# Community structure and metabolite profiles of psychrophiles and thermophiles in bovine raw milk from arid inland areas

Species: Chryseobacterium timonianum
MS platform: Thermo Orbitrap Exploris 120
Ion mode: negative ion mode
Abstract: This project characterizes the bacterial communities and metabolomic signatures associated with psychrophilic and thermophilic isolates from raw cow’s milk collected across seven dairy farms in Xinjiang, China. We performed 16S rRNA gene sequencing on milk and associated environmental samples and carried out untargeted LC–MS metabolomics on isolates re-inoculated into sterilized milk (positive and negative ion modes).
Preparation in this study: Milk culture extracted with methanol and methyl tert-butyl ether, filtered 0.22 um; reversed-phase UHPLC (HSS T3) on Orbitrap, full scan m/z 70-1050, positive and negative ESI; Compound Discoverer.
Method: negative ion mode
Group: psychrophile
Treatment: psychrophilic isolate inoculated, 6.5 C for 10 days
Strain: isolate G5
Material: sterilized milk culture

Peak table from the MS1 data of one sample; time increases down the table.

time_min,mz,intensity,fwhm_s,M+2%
5.19,348.203,1.4e4,2,-
5.19,102.934,1.2e4,5,-
5.19,321.184,3.1e4,2,-
5.19,212.057,2.5e4,3,-
5.19,500.057,2.3e4,13,-
5.19,170.018,1.6e4,23,-
5.19,821.090,1.4e4,1,-
5.19,236.979,1.3e4,5,-
5.19,213.964,1.2e4,5,-
5.20,721.164,4.4e4,3,-
5.20,373.008,1.3e4,6,-
5.20,196.853,1.2e4,3,-
5.20,549.083,5.6e4,2,-
5.20,374.255,3.1e4,3,-
5.20,327.091,2.8e4,2,-
5.20,773.071,1.7e4,2,-
5.20,288.045,1.4e4,5,-
5.20,476.036,1.3e4,12,-
5.21,114.934,1.2e5,3,-
5.21,673.147,6.3e4,3,-
5.21,273.972,5.0e4,57,-
5.21,198.954,1.6e4,20,-
5.21,212.104,1.5e4,27,-
5.21,159.066,1.3e4,4,-
5.21,405.231,1.2e4,5,-
5.21,505.057,2.7e4,3,-
5.21,544.967,2.5e4,2,-
5.21,312.095,1.5e4,4,-
5.21,350.969,1.5e4,2,-
5.21,178.903,1.3e4,11,-
5.21,112.041,1.2e4,3,-
5.22,907.172,2.6e4,3,-
5.22,255.197,1.7e4,5,-
5.22,337.016,1.6e4,8,-
5.22,335.223,1.5e4,6,-
5.22,111.009,1.3e4,6,-
5.22,158.010,1.2e4,6,-
5.22,226.072,1.2e4,2,-
5.22,213.096,4.3e4,2,-
5.22,329.176,4.1e4,2,-
5.23,570.340,1.3e4,4,-
5.23,420.865,1.3e4,14,-
5.23,114.935,1.0e5,2,-
5.23,127.897,2.0e4,35,-
5.23,477.271,1.5e4,1,-
5.24,118.927,6.7e4,3,-
5.24,194.917,2.8e4,2,-
5.24,116.934,2.1e4,26,-
5.24,194.856,1.5e4,5,-
5.24,312.909,1.3e4,5,-
5.24,843.159,2.3e4,4,-
5.24,345.133,1.5e4,1,-
5.24,211.099,1.3e4,7,-
5.25,355.195,3.5e4,2,-
5.25,258.023,1.6e4,20,-
5.25,150.998,1.2e4,20,-
5.25,497.028,1.6e4,24,-
5.25,647.142,1.5e4,3,-
5.25,671.040,1.3e4,3,-
5.25,197.022,1.2e4,5,-
5.25,185.009,1.2e4,6,-
5.26,321.220,4.4e4,2,-
5.26,297.047,2.2e4,2,-
5.26,454.052,1.2e4,3,-
5.26,200.987,1.6e4,2,-
5.26,171.947,1.3e4,2,-
5.26,194.924,1.2e4,5,-
5.27,174.032,8.2e4,3,-
5.27,143.050,2.2e4,2,-
5.27,404.105,1.5e4,8,-
5.27,582.034,1.4e4,4,-
5.27,258.921,1.4e4,2,-
5.27,821.193,1.3e4,1,-
5.27,859.630,1.2e4,5,-
5.27,635.126,5.5e4,3,-
5.27,735.052,3.0e4,2,-
5.27,467.126,1.6e4,4,-
5.27,963.409,3.6e4,2,-
5.27,698.122,2.4e4,2,-
5.27,175.040,1.9e4,2,-
5.27,312.964,1.6e4,17,-
5.27,538.986,1.5e4,17,-
5.27,730.541,1.3e4,5,-
5.27,379.269,1.3e4,4,-
5.27,142.929,1.3e4,6,-
5.27,138.890,1.2e4,8,-
5.28,196.037,2.3e4,1,-
5.28,286.987,2.2e4,34,-
5.28,534.006,1.3e4,5,-
5.28,130.051,1.2e4,3,-
5.28,166.051,6.9e4,3,-
5.28,257.176,2.7e4,2,-
5.28,357.101,2.5e4,2,-
5.28,229.181,1.8e4,2,-
5.28,312.095,1.3e4,2,-
5.29,114.935,1.2e5,1,-
5.29,387.287,5.6e4,3,-
5.29,122.000,1.9e4,21,-
5.29,600.043,1.6e4,9,-
5.29,164.072,1.5e4,3,-
5.29,215.033,1.4e4,8,-
5.29,586.082,1.4e4,3,-
5.29,359.187,2.2e4,3,-
5.29,653.162,1.8e4,10,-
5.29,231.004,1.4e4,6,-
5.29,236.105,1.3e4,4,-
5.29,335.223,1.2e4,2,-
5.30,785.176,3.7e4,3,-
5.30,194.918,2.2e4,3,-
5.30,541.075,1.7e4,10,-
5.30,885.101,1.7e4,2,-
5.30,173.082,1.5e4,3,-
5.30,200.859,1.5e4,22,-
5.30,215.052,3.5e4,2,-
5.30,146.966,2.2e4,10,-
5.30,971.185,1.6e4,2,-
5.30,329.153,1.4e4,13,-
5.30,355.224,1.4e4,2,-
5.30,397.368,1.3e4,1,-
5.30,522.066,1.3e4,5,-
5.30,191.946,1.3e4,2,-
5.31,533.006,2.9e4,20,-
5.31,333.207,1.8e4,3,-
5.31,368.247,1.4e4,13,-
5.31,737.159,7.1e4,3,-
5.31,837.084,1.8e4,2,-
5.31,447.219,1.4e4,8,-
5.31,391.252,1.3e4,4,-
5.32,218.094,2.8e4,2,-
5.32,351.034,6.9e4,3,55
5.32,315.058,3.5e4,3,-
5.32,907.171,2.7e4,3,-
5.32,378.053,2.5e4,2,-
5.32,552.182,1.7e4,11,-
5.32,279.197,1.6e4,3,-
5.32,182.994,1.5e4,31,-
5.33,356.019,3.6e4,28,-
5.33,179.989,2.3e4,11,-
5.33,196.853,1.6e4,6,-
5.33,328.169,8.4e4,3,-
5.33,350.125,7.0e4,2,-
5.33,365.140,5.5e4,4,-
5.33,313.239,5.1e4,8,-
5.33,437.071,4.3e4,5,-
5.33,241.181,4.0e4,3,-
5.33,318.888,3.7e4,35,-
5.33,561.099,3.4e4,2,-
5.33,330.166,3.3e4,3,-
5.33,607.265,2.9e4,2,-
5.33,235.121,2.7e4,2,-
5.33,174.887,1.7e4,22,-
5.34,397.078,1.3e5,3,-
5.34,727.254,1.2e5,2,35
5.34,558.348,1.1e5,2,-
5.34,277.181,1.1e5,3,-
5.34,333.136,8.7e4,2,-
5.34,685.207,7.2e4,2,-
5.34,553.201,6.9e4,2,-
5.34,553.286,6.6e4,2,-
5.34,522.249,6.1e4,2,-
5.34,323.107,6.0e4,2,-
5.34,703.217,5.5e4,2,-
5.34,405.066,4.8e4,2,-
5.34,657.245,4.7e4,3,-
5.34,585.291,3.8e4,2,-
5.34,349.191,3.7e4,2,-
5.34,460.010,3.6e4,28,-
5.34,805.230,3.5e4,2,-
5.34,165.838,3.4e4,13,-
5.34,531.303,3.4e4,2,-
5.34,292.837,3.4e4,4,-
5.34,563.309,3.3e4,2,-
5.34,395.106,3.2e4,2,-
5.34,471.118,3.1e4,2,-
5.34,597.423,3.0e4,2,-
5.34,382.131,2.6e4,4,-
5.34,355.187,2.5e4,2,-
5.34,675.400,2.4e4,2,-
5.34,355.158,2.3e4,24,-
5.34,251.114,2.1e4,2,-
5.34,112.052,1.9e4,22,-
5.34,363.115,1.8e4,2,-
5.34,198.989,1.7e4,6,-
5.34,489.179,1.7e4,2,-
5.34,631.156,1.4e4,2,-
5.35,699.292,7.5e4,4,-
5.35,355.111,5.1e4,3,-
5.35,175.116,4.5e4,2,-
5.35,419.051,3.7e4,13,-
5.35,777.269,2.9e4,4,-
5.35,376.857,2.5e4,7,-
5.35,833.662,1.8e4,3,-
5.35,115.004,1.8e4,21,-
5.35,361.081,1.7e4,8,-
5.35,582.033,1.7e4,2,-
5.35,437.127,1.7e4,3,-
5.35,272.961,1.7e4,19,-
5.35,284.223,1.5e4,4,-
5.35,319.049,5.9e4,3,-
5.35,309.153,4.6e4,8,-
5.35,300.999,3.9e4,18,-
5.35,238.083,3.7e4,4,-
5.35,163.840,3.7e4,9,-
5.35,344.096,3.0e4,2,-
5.35,527.113,2.5e4,4,-
5.35,211.099,2.4e4,4,-
5.35,230.986,2.3e4,2,-
5.35,487.344,2.0e4,3,-
5.35,299.044,1.8e4,6,-
5.35,198.954,1.8e4,4,-
5.35,275.051,1.3e4,1,-
5.36,459.009,8.9e4,33,-
5.36,253.181,4.8e4,3,-
5.36,219.123,3.9e4,2,-
5.36,397.026,3.6e4,2,-
5.36,407.247,2.3e4,15,-
5.36,327.162,2.2e4,2,-
5.36,196.984,1.9e4,5,-
5.36,492.343,1.7e4,1,-
5.36,298.880,1.6e4,37,-
5.36,409.202,1.6e4,3,-
5.36,183.989,1.6e4,13,-
5.36,327.254,1.4e4,9,-
5.36,298.247,1.4e4,8,-
5.36,236.106,1.3e4,4,-
5.36,275.041,8.9e4,3,-
5.36,165.019,8.5e4,68,-
5.36,354.026,2.8e4,2,-
5.36,477.161,2.0e4,2,-
5.36,355.224,1.8e4,10,-
5.36,329.153,1.8e4,5,-
5.36,277.145,1.4e4,5,-
5.36,142.999,1.2e4,7,-
5.37,129.056,1.2e5,32,-
5.37,223.029,1.0e5,3,-
5.37,473.038,6.8e4,22,-
5.37,177.903,6.3e4,60,-
5.37,594.964,6.3e4,2,-
5.37,327.291,2.2e4,15,-
5.37,581.138,1.8e4,2,-
5.37,183.103,1.7e4,2,-
5.37,467.126,1.5e4,1,-
5.37,182.010,1.5e4,20,-
5.37,139.004,1.4e4,9,-
5.37,571.113,1.3e4,3,-
5.37,593.104,1.8e4,5,-
5.37,437.291,1.7e4,1,-
5.37,309.208,1.7e4,3,-
5.37,500.055,1.7e4,3,-
5.38,330.919,3.1e4,24,-
5.38,291.197,2.8e4,3,-
5.38,379.279,2.3e4,6,-
5.38,312.095,1.6e4,2,-
5.38,356.172,1.6e4,13,-
5.38,659.010,1.5e4,7,-
5.38,476.037,1.2e4,2,-
5.38,701.292,2.2e4,1,-
5.38,239.078,2.0e4,1,-
5.38,174.887,1.8e4,2,-
5.38,213.964,1.6e4,2,-
5.38,907.173,1.5e4,3,-
5.38,327.218,1.4e4,8,-
5.38,349.008,1.4e4,1,-
5.38,464.148,1.4e4,2,-
5.38,162.049,1.4e4,7,-
5.38,309.172,1.2e4,3,-
5.39,118.927,8.0e4,2,-
5.39,849.189,5.0e4,3,-
5.39,536.987,4.6e4,24,-
5.39,545.349,2.2e4,2,-
5.39,154.966,2.1e4,6,-
5.39,552.182,2.0e4,3,-
5.39,241.033,1.5e4,7,-
5.39,114.020,1.4e4,9,-
5.39,267.197,2.8e4,5,-
5.39,315.058,2.6e4,3,-
5.39,235.954,1.4e4,4,-
5.39,379.083,1.2e4,3,-
5.40,193.087,7.7e4,3,-
5.40,300.966,4.4e4,53,-
5.40,799.065,3.0e4,2,-
5.40,474.039,2.8e4,14,-
5.40,762.135,2.6e4,2,-
5.40,183.005,2.2e4,13,-
5.40,479.018,2.0e4,13,-
5.40,735.053,2.0e4,2,-
5.40,515.123,1.6e4,6,-
5.40,119.035,1.4e4,3,-
5.40,547.068,9.4e4,2,-
5.40,801.171,9.3e4,2,-
5.40,477.020,7.1e4,39,-
5.40,699.139,5.4e4,3,-
5.40,475.036,4.0e4,17,-
5.40,635.126,3.2e4,4,-
5.40,901.096,2.0e4,2,-
5.40,258.023,1.8e4,9,-
5.41,971.184,2.1e4,4,-
5.41,170.018,1.9e4,4,-
5.41,658.012,1.7e4,13,-
5.41,164.072,1.6e4,3,-
5.41,195.900,1.5e4,3,-
5.41,231.004,1.4e4,4,-
5.41,492.364,1.3e4,3,-
5.41,731.543,1.2e4,5,-
5.41,119.947,1.2e4,4,-
5.41,118.927,7.6e4,2,-
5.41,283.192,5.9e4,4,-
5.41,269.028,5.4e4,63,-
5.41,226.072,2.6e4,2,-
5.41,201.906,2.1e4,28,-
5.41,535.003,1.9e4,21,-
5.41,275.054,1.5e4,6,-
5.41,141.019,1.5e4,1,-
5.41,356.325,1.4e4,2,-
5.41,213.964,1.4e4,4,-
5.41,150.998,1.3e4,3,-
5.41,404.105,1.2e4,5,-
5.42,383.071,1.2e5,3,-
5.42,363.065,2.0e4,2,-
5.42,795.433,1.9e4,2,-
5.42,146.966,1.8e4,10,-
5.42,116.035,1.8e4,8,-
5.42,180.989,1.4e4,6,-
5.42,515.061,1.2e4,4,-
5.42,814.561,1.2e4,3,-
5.42,256.094,4.3e4,32,-
5.42,315.255,2.3e4,4,-
5.42,497.028,1.8e4,2,-
5.42,312.226,1.7e4,4,-
5.43,522.202,4.1e4,3,-
5.43,450.271,3.5e4,3,-
5.43,367.192,2.5e4,2,-
5.43,173.958,1.9e4,6,-
5.43,347.056,1.6e4,1,-
5.43,440.242,7.4e4,3,31
5.43,467.261,3.4e4,3,-
5.43,193.036,1.2e4,3,-
5.44,373.044,2.0e4,3,-
5.44,919.525,1.7e4,4,-
5.44,586.081,1.5e4,3,-
5.44,146.923,1.7e4,6,-
5.44,213.056,1.7e4,1,-
5.44,425.073,1.5e4,2,-
5.45,213.026,1.6e4,28,-
5.45,327.160,1.5e4,2,-
5.45,918.523,3.1e4,2,-
5.45,929.606,1.7e4,6,-
5.45,323.154,1.4e4,1,-
5.45,183.989,1.2e4,4,-
5.46,118.927,7.4e4,4,-
5.46,920.524,1.4e4,3,-
5.46,286.977,1.2e4,2,-
5.46,329.270,1.2e4,3,-
5.46,255.197,2.9e4,8,-
5.46,142.929,1.4e4,4,-
5.46,139.004,1.2e4,3,-
5.47,913.201,5.4e4,3,-
5.47,118.933,2.7e4,51,-
5.47,469.259,2.1e4,2,-
5.47,409.202,1.8e4,4,-
5.47,196.885,1.6e4,5,-
5.47,406.978,1.4e4,5,-
5.47,478.021,3.5e4,22,-
5.47,175.050,1.9e4,10,-
5.47,143.035,1.7e4,9,-
5.47,164.928,1.7e4,2,-
5.47,726.546,1.5e4,3,-
5.47,226.065,1.4e4,2,-
5.47,803.565,1.3e4,3,-
5.48,335.223,1.7e5,3,-
5.48,224.027,1.6e5,3,-
5.48,285.065,6.5e4,3,-
5.48,489.213,4.1e4,2,-
5.48,582.034,2.3e4,9,-
5.48,527.113,2.0e4,6,-
5.48,560.310,1.9e4,7,-
5.48,814.561,1.7e4,1,-
5.48,150.998,1.6e4,1,-
5.48,214.833,1.6e4,4,-
5.48,337.015,1.5e4,2,-
5.48,315.021,1.2e4,2,-
5.48,169.014,1.7e5,74,-
5.48,225.025,1.2e5,3,-
5.48,341.233,5.2e4,2,-
5.48,153.019,4.6e4,56,-
5.48,399.055,4.0e4,18,-
5.48,270.976,3.2e4,17,-
5.48,278.221,2.1e4,13,-
5.48,349.008,2.0e4,3,-
5.48,435.148,2.0e4,2,-
5.48,965.108,1.8e4,1,-
5.48,515.061,1.8e4,3,-
5.48,199.134,1.5e4,9,-
5.48,212.835,1.4e4,8,-
5.48,563.024,1.3e4,3,-
5.49,123.902,1.1e5,96,-
5.49,865.183,9.8e4,2,-
5.49,317.890,7.5e4,54,-
5.49,258.999,2.7e4,19,-
5.49,288.044,2.4e4,5,-
